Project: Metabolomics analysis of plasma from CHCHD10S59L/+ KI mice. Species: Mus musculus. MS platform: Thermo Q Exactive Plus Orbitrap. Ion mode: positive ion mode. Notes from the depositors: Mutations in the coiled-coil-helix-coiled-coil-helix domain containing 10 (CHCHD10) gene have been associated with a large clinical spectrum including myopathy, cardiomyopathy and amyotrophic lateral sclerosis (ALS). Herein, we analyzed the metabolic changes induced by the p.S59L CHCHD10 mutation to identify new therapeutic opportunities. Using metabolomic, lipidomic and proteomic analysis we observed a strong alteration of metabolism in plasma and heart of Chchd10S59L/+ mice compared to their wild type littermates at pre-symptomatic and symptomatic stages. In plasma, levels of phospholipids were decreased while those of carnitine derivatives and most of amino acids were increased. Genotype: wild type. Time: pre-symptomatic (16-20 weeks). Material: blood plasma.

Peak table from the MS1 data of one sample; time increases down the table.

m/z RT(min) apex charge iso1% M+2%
62.038 1.93 1.9e6 - - -
519.490 1.93 1.2e6 1 40 10
245.938 1.93 2.9e5 - - -
102.067 1.94 1.6e6 - - -
417.385 1.94 6.3e5 1 28 -
251.122 1.94 5.1e5 - - -
201.991 1.94 3.6e5 - - -
775.512 1.94 3.0e5 1 61 -
160.965 1.95 2.8e5 - - -
296.259 1.96 1.3e6 - - -
370.308 1.96 5.1e5 - - -
173.129 1.96 3.6e5 - - -
172.097 1.97 1.8e6 1 13 -
133.076 1.97 2.1e6 - - -
62.038 1.97 8.6e5 - - -
527.834 1.97 4.5e5 - - -
550.851 1.97 7.9e5 1 32 -
509.824 1.97 5.9e5 1 21 17
169.036 1.97 5.5e5 - - -
343.116 1.97 2.7e5 - - -
444.269 1.98 3.3e5 - - -
513.819 1.98 4.2e5 - - -
816.545 1.98 3.0e5 - - -
773.496 1.99 6.2e5 - - -
263.103 1.99 4.8e5 1 25 -
154.098 1.99 4.8e5 - - -
194.118 1.99 4.4e5 - - -
423.158 1.99 3.9e5 - - -
249.116 1.99 3.7e5 - - -
357.240 2.00 1.4e6 1 27 -
253.094 2.00 3.5e5 - - -
236.092 2.01 6.2e5 - - -
815.542 2.01 5.1e5 - - -
231.171 2.02 1.5e6 1 16 -
329.245 2.02 8.5e5 - - -
295.203 2.02 2.8e5 - - -
476.350 2.02 4.9e5 - - -
139.051 2.03 1.6e6 1 7 -
431.099 2.03 4.3e5 1 24 -
171.126 2.03 4.0e5 - - -
264.041 2.04 1.7e6 1 7 7
285.084 2.04 1.5e6 1 11 -
221.035 2.04 6.1e5 - - -
353.256 2.04 6.0e5 - - -
321.218 2.04 5.1e5 - - -
291.244 2.04 4.2e5 - - -
131.082 2.04 2.8e5 - - -
136.015 2.05 4.1e5 - - -
227.176 2.05 7.6e5 - - -
217.192 2.05 5.1e5 - - -
103.087 2.05 2.7e5 - - -
173.118 2.05 1.1e6 - - -
137.046 2.05 5.2e5 - - -
156.110 2.05 3.9e5 - - -
143.082 2.06 9.5e5 - - -
142.000 2.06 3.7e5 - - -
223.145 2.06 3.2e5 - - -
430.128 2.06 7.1e5 1 22 34
153.139 2.06 3.3e5 - - -
72.045 2.07 4.8e5 - - -
199.181 2.07 1.9e6 - - -
236.084 2.07 1.5e6 1 21 -
67.055 2.07 6.6e5 - - -
173.157 2.07 5.9e5 - - -
509.371 2.07 5.5e5 - - -
152.107 2.07 5.4e5 - - -
111.081 2.07 3.5e5 - - -
162.092 2.07 3.5e5 - - -
126.128 2.08 1.2e6 - - -
91.055 2.08 3.3e5 - - -
119.086 2.09 1.7e6 1 11 -
336.229 2.09 1.1e6 1 21 -
163.076 2.09 6.4e5 1 16 -
238.081 2.09 5.1e5 - - -
118.066 2.09 7.2e5 - - -
449.286 2.09 6.9e5 1 26 -
272.198 2.09 6.6e5 - - -
198.132 2.09 1.3e6 - - -
427.304 2.09 1.0e6 - - -
110.097 2.09 3.1e5 - - -
634.946 2.09 2.9e5 - - -
155.120 2.09 2.8e5 - - -
192.139 2.09 2.8e5 - - -
180.102 2.10 2.1e6 - - -
429.222 2.10 1.9e6 1 23 -
236.138 2.10 1.4e6 - - -
332.332 2.10 1.2e6 1 26 -
172.147 2.10 1.0e6 1 12 -
272.161 2.10 6.2e5 - - -
467.297 2.10 5.1e5 1 23 -
324.265 2.10 4.0e5 - - -
108.081 2.10 3.0e5 - - -
200.184 2.10 2.8e5 - - -
255.151 2.10 4.1e5 - - -
93.071 2.10 3.0e5 - - -
215.153 2.11 9.7e5 - - -
316.301 2.11 7.7e5 1 33 -
325.213 2.11 6.1e5 - - -
270.121 2.11 4.6e5 - - -
287.078 2.11 3.2e5 - - -
212.129 2.11 6.1e5 - - -
256.176 2.11 5.5e5 - - -
304.105 2.11 5.2e5 - - -
284.208 2.11 3.9e5 - - -
129.066 2.12 1.5e6 - - -
480.279 2.12 1.2e6 1 30 -
177.092 2.12 8.7e5 - - -
533.327 2.12 6.6e5 - - -
244.155 2.12 3.9e5 - - -
516.300 2.12 3.5e5 - - -
498.290 2.13 4.6e5 1 27 -
242.076 2.13 3.4e5 - - -
150.055 2.13 1.0e6 - - -
759.516 2.13 9.9e5 1 55 16
141.959 2.13 5.1e5 - - -
359.217 2.13 5.1e5 - - -
745.500 2.13 3.7e5 1 73 -
128.071 2.13 2.0e6 - - -
375.248 2.13 4.9e5 1 27 -
240.153 2.14 4.2e5 - - -
216.124 2.14 3.6e5 - - -
142.087 2.14 2.7e5 - - -
326.379 2.15 1.3e6 1 21 -
150.055 2.15 1.0e6 - - -
168.066 2.16 8.2e5 - - -
204.070 2.16 6.8e5 - - -
252.160 2.16 2.8e5 - - -
301.177 2.16 1.2e6 1 17 -
115.051 2.17 1.0e6 - - -
187.145 2.17 5.6e5 - - -
102.128 2.17 2.7e5 - - -
220.089 2.17 1.1e6 1 16 32
266.114 2.17 3.2e5 - - -
123.081 2.18 6.1e5 - - -
304.301 2.19 1.9e6 - - -
629.485 2.19 7.5e5 1 46 -
286.185 2.19 6.2e5 - - -
159.102 2.19 4.9e5 - - -
345.201 2.19 4.6e5 1 15 -
196.097 2.20 2.7e5 - - -
442.293 2.21 1.1e6 1 24 -
305.304 2.21 4.5e5 - - -
225.160 2.21 3.9e5 - - -
514.285 2.21 2.8e5 - - -
177.132 2.21 6.5e5 - - -
198.110 2.21 6.2e5 - - -
243.171 2.21 3.4e5 - - -
138.043 2.22 3.0e5 - - -
136.040 2.23 2.0e6 - - -
108.045 2.23 5.1e5 - - -
256.105 2.23 3.1e5 - - -
350.226 2.25 4.1e5 1 30 39
177.066 2.25 4.1e5 - - -
88.076 2.25 1.7e6 - - -
239.078 2.25 4.2e5 - - -
130.050 2.25 3.1e5 - - -
254.095 2.26 5.6e5 1 19 38
419.401 2.26 5.0e5 - - -
190.072 2.26 3.6e5 - - -
74.097 2.26 1.8e6 - - -
270.182 2.26 5.7e5 1 17 -
355.224 2.26 3.4e5 - - -
210.124 2.26 3.0e5 - - -
457.254 2.26 2.7e5 - - -
283.166 2.27 3.2e5 - - -
382.271 2.27 2.7e5 - - -
95.086 2.28 1.6e6 - - -
166.087 2.28 9.0e5 1 10 -
139.123 2.28 3.8e5 - - -
112.113 2.28 1.0e6 1 9 -
123.081 2.28 9.1e5 - - -
356.255 2.28 8.0e5 1 21 -
185.165 2.28 5.2e5 - - -
333.237 2.29 4.3e5 1 24 -
109.032 2.29 2.8e5 - - -
268.105 2.30 3.9e5 - - -
158.137 2.30 1.8e6 1 6 -
201.143 2.31 1.9e6 - - -
226.155 2.31 5.6e5 - - -
417.259 2.31 5.6e5 1 26 -
105.071 2.31 3.5e5 - - -
151.097 2.31 3.1e5 - - -
254.187 2.31 1.3e6 1 17 -
338.245 2.31 3.9e5 - - -
207.150 2.32 1.4e6 1 18 -
197.075 2.32 4.9e5 - - -
415.243 2.33 7.4e5 1 26 -
168.139 2.33 5.1e5 - - -
272.198 2.33 5.6e5 - - -
133.102 2.33 5.4e5 - - -
647.477 2.33 4.2e5 - - -
259.166 2.34 1.3e6 - - -
388.206 2.34 3.2e5 - - -
196.134 2.34 5.1e5 - - -
223.145 2.34 4.1e5 - - -
243.123 2.34 4.0e5 - - -
287.197 2.35 6.0e5 - - -
230.139 2.36 9.2e5 - - -
151.112 2.36 4.7e5 - - -
180.100 2.36 1.2e6 - - -
